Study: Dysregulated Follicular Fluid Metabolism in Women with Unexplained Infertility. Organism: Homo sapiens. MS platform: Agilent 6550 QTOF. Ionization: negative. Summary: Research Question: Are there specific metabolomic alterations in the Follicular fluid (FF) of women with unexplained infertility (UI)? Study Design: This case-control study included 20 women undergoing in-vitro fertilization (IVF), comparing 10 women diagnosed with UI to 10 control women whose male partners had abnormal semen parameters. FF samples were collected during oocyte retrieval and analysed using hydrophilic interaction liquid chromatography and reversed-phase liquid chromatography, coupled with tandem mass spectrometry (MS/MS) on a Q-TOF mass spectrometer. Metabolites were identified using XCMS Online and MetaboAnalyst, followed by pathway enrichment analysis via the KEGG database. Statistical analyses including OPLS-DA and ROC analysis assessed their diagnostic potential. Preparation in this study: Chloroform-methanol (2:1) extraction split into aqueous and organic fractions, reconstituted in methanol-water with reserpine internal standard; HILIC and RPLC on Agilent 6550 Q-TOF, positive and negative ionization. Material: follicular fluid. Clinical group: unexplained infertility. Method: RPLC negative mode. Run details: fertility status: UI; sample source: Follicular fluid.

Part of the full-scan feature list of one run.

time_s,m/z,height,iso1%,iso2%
250,141.868,7.6e2,-,-
250,300.990,5.9e2,-,-
250,250.997,5.9e2,-,-
250,278.985,5.7e2,-,-
250,370.998,4.6e2,-,-
250,272.998,4.6e2,-,-
250,338.982,4.6e2,-,-
251,262.993,5.4e2,-,-
251,224.996,5.3e2,-,-
251,190.995,4.5e2,-,-
251,387.023,4.4e2,-,-
251,303.004,4.0e2,-,-
251,422.999,4.0e2,-,-
251,169.007,3.9e2,-,-
253,244.983,7.5e2,-,-
253,284.994,5.8e2,-,-
254,223.841,1.6e3,-,-
254,344.996,6.9e2,-,-
255,220.846,8.7e2,-,-
255,400.195,7.0e2,-,-
255,317.113,6.7e2,-,-
255,236.994,6.4e2,-,-
255,308.996,6.2e2,-,-
255,397.008,5.8e2,-,-
255,326.988,5.3e2,-,-
255,358.186,5.0e2,-,-
255,226.995,4.8e2,-,-
256,234.931,9.5e2,-,-
256,155.909,8.1e2,-,-
256,222.844,7.9e2,-,-
256,296.996,7.5e2,-,-
256,336.991,6.3e2,-,-
256,187.000,5.6e2,-,-
256,360.994,5.3e2,-,-
256,168.948,5.0e2,-,-
256,143.866,4.5e2,-,-
256,152.997,3.6e2,-,-
256,191.012,3.4e2,-,-
256,451.006,3.4e2,-,-
256,461.010,2.9e2,-,-
257,214.992,6.1e2,-,-
257,270.979,5.3e2,-,-
257,228.859,5.0e2,-,-
257,310.880,4.8e2,-,-
257,201.833,4.7e2,-,-
257,128.995,3.9e2,-,-
258,349.006,7.6e2,-,-
258,294.983,6.5e2,-,-
258,228.865,6.3e2,-,-
258,154.949,5.4e2,-,-
258,199.952,5.1e2,-,-
258,212.997,5.0e2,-,-
258,223.000,4.9e2,-,-
258,332.998,4.8e2,-,-
258,384.998,4.7e2,-,-
258,200.997,4.2e2,-,-
258,210.994,3.5e2,-,-
258,200.921,3.0e2,-,-
259,259.815,2.1e3,-,-
259,286.990,8.0e2,-,-
259,110.906,7.4e2,-,-
259,318.992,5.8e2,-,-
259,384.995,5.0e2,-,-
259,128.034,4.6e2,-,-
259,256.763,3.6e2,-,-
260,312.909,6.6e2,-,-
260,130.992,6.3e2,-,-
260,394.991,6.1e2,-,-
260,284.991,6.0e2,-,-
260,246.998,5.3e2,-,-
260,396.990,4.7e2,-,-
260,198.998,4.3e2,-,-
260,339.138,4.2e2,-,-
260,261.812,3.3e2,-,-
261,258.919,1.5e3,-,-
261,136.863,8.7e2,-,-
261,312.995,7.0e2,-,-
261,314.988,7.0e2,-,-
261,306.993,5.9e2,-,-
261,209.090,5.8e2,-,-
261,262.781,5.7e2,-,-
261,442.993,5.3e2,-,-
261,172.953,4.9e2,-,-
261,190.993,4.6e2,-,-
261,430.994,4.3e2,-,-
261,261.016,3.9e2,-,-
261,204.824,3.4e2,-,-
261,176.996,3.3e2,-,-
262,264.991,9.0e2,-,-
262,192.988,8.9e2,-,-
262,298.994,7.1e2,-,-
262,192.887,6.5e2,-,-
262,196.984,5.2e2,-,-
262,415.005,5.0e2,-,-
262,230.858,4.4e2,-,-
262,231.004,3.9e2,-,-
262,260.817,3.7e2,-,-
264,205.838,1.2e3,-,-
264,372.999,7.4e2,-,-
264,358.994,7.2e2,-,-
264,141.870,5.8e2,-,-
264,273.123,5.2e2,-,-
264,440.996,5.2e2,-,-
264,299.014,5.2e2,-,-
264,452.996,5.0e2,-,-
264,202.994,4.4e2,-,-
264,164.996,4.3e2,-,-
264,377.083,4.1e2,-,-
264,242.079,3.5e2,-,-
265,302.991,7.0e2,-,-
265,250.995,6.2e2,-,-
265,269.138,5.9e2,-,-
265,165.838,5.1e2,-,-
265,234.999,4.8e2,-,-
265,437.013,4.6e2,-,-
265,218.931,3.9e2,-,-
265,182.951,3.0e2,-,-
266,157.862,1.3e3,-,-
266,332.917,5.8e2,-,-
266,272.995,5.4e2,-,-
266,406.988,4.3e2,-,-
266,426.999,4.2e2,-,-
266,401.194,2.8e2,-,-
267,324.993,9.0e2,-,-
267,340.996,7.3e2,-,-
267,362.991,5.4e2,-,-
267,260.988,5.0e2,-,-
267,197.003,5.0e2,-,-
267,271.021,4.5e2,-,-
268,280.987,8.8e2,-,-
268,141.887,8.3e2,-,-
268,298.990,8.0e2,-,-
268,405.007,5.7e2,-,-
268,190.886,4.4e2,-,-
268,188.998,3.9e2,-,-
269,187.132,9.1e2,-,-
269,234.929,8.2e2,-,-
269,278.989,6.4e2,-,-
269,370.991,5.9e2,-,-
269,322.996,5.5e2,-,-
269,290.986,5.0e2,-,-
269,221.118,4.6e2,-,-
269,311.881,4.5e2,-,-
269,408.900,3.4e2,-,-
270,232.925,1.3e3,-,-
270,358.991,7.4e2,-,-
270,308.995,6.4e2,-,-
270,353.002,5.3e2,-,-
270,245.092,5.3e2,-,-
270,407.901,4.2e2,-,-
270,121.029,3.0e2,-,-
271,282.981,7.5e2,-,-
271,154.959,5.0e2,-,-
271,110.905,4.7e2,-,-
272,222.848,7.2e2,-,-
272,378.997,6.7e2,-,-
272,341.002,6.4e2,-,-
272,281.060,5.3e2,-,-
272,208.986,4.7e2,-,-
272,194.928,4.0e2,-,-
274,268.993,7.5e2,-,-
274,402.999,5.1e2,-,-
274,202.801,4.3e2,-,-
274,310.910,2.9e2,-,-
276,251.093,8.8e2,-,-
276,332.998,6.2e2,-,-
276,374.991,6.0e2,-,-
276,312.907,5.2e2,-,-
276,233.001,5.0e2,-,-
276,310.882,4.9e2,-,-
277,225.844,7.5e2,-,-
277,214.995,6.5e2,-,-
277,256.984,6.4e2,-,-
277,353.047,6.2e2,-,-
277,294.981,5.1e2,-,-
277,204.824,4.3e2,-,-
277,126.903,4.0e2,-,-
278,330.984,9.2e2,-,-
278,210.898,8.0e2,-,-
278,314.984,6.8e2,-,-
278,110.908,6.6e2,-,-
278,190.993,6.3e2,-,-
278,168.990,5.5e2,-,-
278,447.020,4.8e2,-,-
278,218.929,4.7e2,-,-
278,224.844,2.9e2,-,-
279,300.992,8.5e2,-,-
279,334.996,7.1e2,-,-
279,254.940,6.0e2,-,-
279,449.005,5.7e2,-,-
279,199.951,4.7e2,-,-
279,262.778,4.6e2,-,-
279,257.924,4.3e2,-,-
279,460.998,4.0e2,-,-
279,276.934,3.7e2,-,-
279,227.127,3.0e2,-,-
280,280.983,1.0e3,-,-
280,220.849,8.4e2,-,-
280,342.990,8.2e2,-,-
280,138.920,8.0e2,-,-
280,306.992,6.8e2,-,-
280,222.999,6.3e2,-,-
280,331.919,6.0e2,-,-
280,499.004,3.5e2,-,-
280,387.173,3.3e2,-,-
281,150.860,9.5e2,-,-
281,246.998,7.0e2,-,-
281,420.999,6.8e2,-,-
281,258.981,6.5e2,-,-
281,258.999,4.8e2,-,-
281,209.832,4.7e2,-,-
281,258.764,3.8e2,-,-
281,253.141,3.4e2,-,-
281,259.919,3.3e2,-,-
282,401.189,8.1e2,-,-
282,405.013,6.9e2,-,-
282,312.998,6.4e2,-,-
282,125.872,6.4e2,-,-
282,424.995,6.0e2,-,-
282,264.780,5.2e2,-,-
282,346.178,4.8e2,-,-
282,472.999,4.7e2,-,-
282,433.008,4.6e2,-,-
283,292.985,1.1e3,-,-
283,360.997,6.4e2,-,-
283,207.102,4.8e2,-,-
283,367.103,4.7e2,-,-
283,256.767,4.4e2,-,-
283,475.015,3.8e2,-,-
285,208.932,1.1e3,-,-
285,360.238,6.0e2,-,-
285,212.895,4.8e2,-,-
285,454.999,4.5e2,-,-
285,137.025,3.4e2,-,-
288,255.111,2.6e3,-,-
288,407.205,9.7e2,-,-
288,136.863,8.2e2,-,-
288,354.997,7.4e2,-,-
288,457.007,5.5e2,-,-
288,260.995,5.4e2,-,-
288,181.836,5.3e2,-,-
289,232.924,1.0e3,-,-
289,244.986,7.5e2,-,-
289,366.997,7.3e2,-,-
289,232.984,6.8e2,-,-
289,308.993,6.8e2,-,-
289,234.925,5.8e2,-,-
289,328.991,5.3e2,-,-
289,296.953,5.1e2,-,-
290,179.840,9.9e2,-,-
290,350.994,9.7e2,-,-
290,286.988,8.9e2,-,-
290,383.000,8.1e2,-,-
290,252.941,6.0e2,-,-
290,428.996,5.6e2,-,-
290,465.012,5.1e2,-,-
290,128.995,4.8e2,-,-
290,209.000,4.4e2,-,-
290,403.204,4.3e2,-,-
290,485.003,4.1e2,-,-
291,284.993,7.2e2,-,-
291,224.995,6.4e2,-,-
291,414.987,5.7e2,-,-
291,488.992,4.7e2,-,-
291,442.997,4.7e2,-,-
291,263.012,3.6e2,-,-
292,185.873,2.8e3,-,-
292,187.871,1.9e3,-,-
292,177.843,1.2e3,-,-
292,207.835,1.1e3,-,-
292,220.849,8.2e2,-,-
292,419.001,7.2e2,-,-
292,112.905,6.7e2,-,-
292,381.000,6.3e2,-,-
292,258.816,6.1e2,-,-
292,256.821,6.0e2,-,-
292,274.990,5.6e2,-,-
292,331.127,5.5e2,-,-
292,180.856,3.6e2,-,-
292,110.925,2.7e2,-,-
293,264.990,1.0e3,-,-
293,186.874,9.6e2,-,-
293,282.981,9.0e2,-,-
293,222.849,8.2e2,-,-
293,240.992,7.3e2,-,-
293,320.986,7.1e2,-,-
293,455.012,7.1e2,-,-
293,446.995,5.4e2,-,-
293,199.954,4.9e2,-,-
293,256.116,4.8e2,-,-
293,185.001,4.4e2,-,-
295,223.844,2.5e3,-,-
295,252.992,9.3e2,-,-
295,388.987,7.4e2,-,-
295,173.840,6.5e2,-,-
295,142.992,5.1e2,-,-
295,377.084,4.7e2,-,-
298,304.985,1.3e3,-,-
298,391.000,9.3e2,-,-
298,220.145,7.5e2,-,-
298,122.893,7.2e2,-,-
298,245.003,5.8e2,-,-
298,173.003,4.1e2,-,-
298,170.946,4.1e2,-,-
300,423.006,1.0e3,-,-
300,355.002,1.0e3,-,-
300,364.999,8.6e2,-,-
300,415.003,7.8e2,-,-
300,234.930,7.3e2,-,-
300,426.999,6.8e2,-,-
300,270.906,6.6e2,-,-
300,178.833,4.7e2,-,-
300,265.849,4.5e2,-,-
300,477.011,4.4e2,-,-
300,271.017,4.1e2,-,-
301,306.992,8.3e2,-,-
301,312.880,7.9e2,-,-
301,294.989,7.1e2,-,-
301,156.921,7.1e2,-,-
301,285.125,6.1e2,-,-
301,204.065,4.9e2,-,-
301,493.009,4.9e2,-,-
301,257.925,4.9e2,-,-
301,487.010,4.6e2,-,-
302,236.103,1.1e3,-,-
302,449.006,9.3e2,-,-
302,207.138,5.5e2,-,-
302,314.118,5.1e2,-,-
302,237.108,4.3e2,-,-
302,332.920,3.8e2,-,-
303,338.997,1.0e3,-,-
303,348.992,8.5e2,-,-
303,399.002,7.3e2,-,-
303,217.849,7.1e2,-,-
303,262.778,5.3e2,-,-
303,130.988,4.9e2,-,-
304,244.982,7.3e2,-,-
304,173.837,6.1e2,-,-
304,439.005,6.0e2,-,-
304,234.999,5.1e2,-,-
304,200.920,3.9e2,-,-
304,127.868,3.2e2,-,-
305,309.168,3.2e3,17,-
305,141.868,1.1e3,-,-
305,306.995,8.9e2,-,-
305,441.112,8.9e2,-,-
305,251.090,8.1e2,-,-
305,405.002,7.4e2,-,-
305,253.825,6.0e2,-,-
305,268.800,4.5e2,-,-
305,260.784,3.8e2,-,-
307,209.153,1.9e3,-,-
307,398.169,1.3e3,-,-
307,402.995,9.1e2,-,-
307,253.141,9.0e2,-,-
307,320.987,8.6e2,-,-
307,312.882,8.3e2,-,-
307,386.169,7.8e2,-,-
307,386.994,7.3e2,-,-
307,202.993,6.3e2,-,-
307,206.987,5.7e2,-,-
307,215.030,4.8e2,-,-
307,403.154,4.6e2,-,-
307,137.891,4.2e2,-,-
307,525.011,4.2e2,-,-
309,313.117,2.0e3,-,-
309,150.861,1.4e3,-,-
309,248.994,1.2e3,-,-
309,328.993,9.3e2,-,-
309,225.844,9.1e2,-,-
309,285.125,6.9e2,-,-
309,268.995,6.9e2,-,-
309,168.948,6.1e2,-,-
309,210.158,5.0e2,-,-
309,208.904,4.2e2,-,-
309,224.847,3.6e2,-,-
310,336.991,1.3e3,-,-
310,310.173,9.1e2,-,-
310,410.994,8.7e2,-,-
310,329.173,6.8e2,-,-
310,168.991,4.9e2,-,-
310,217.845,4.8e2,-,-
310,541.030,4.3e2,-,-
310,407.902,3.3e2,-,-
311,292.987,1.2e3,-,-
311,432.010,1.1e3,-,-
311,364.996,9.2e2,-,-
311,437.013,8.6e2,-,-
311,427.006,7.5e2,-,-
311,157.906,7.1e2,-,-
311,212.996,6.3e2,-,-
311,234.996,6.2e2,-,-
311,263.851,5.6e2,-,-
311,112.905,4.1e2,-,-
311,137.024,3.3e2,-,-
313,242.174,1.7e3,-,-
313,216.989,1.5e3,-,-
313,135.893,1.2e3,-,-
313,350.992,1.2e3,-,-
313,318.987,1.1e3,-,-
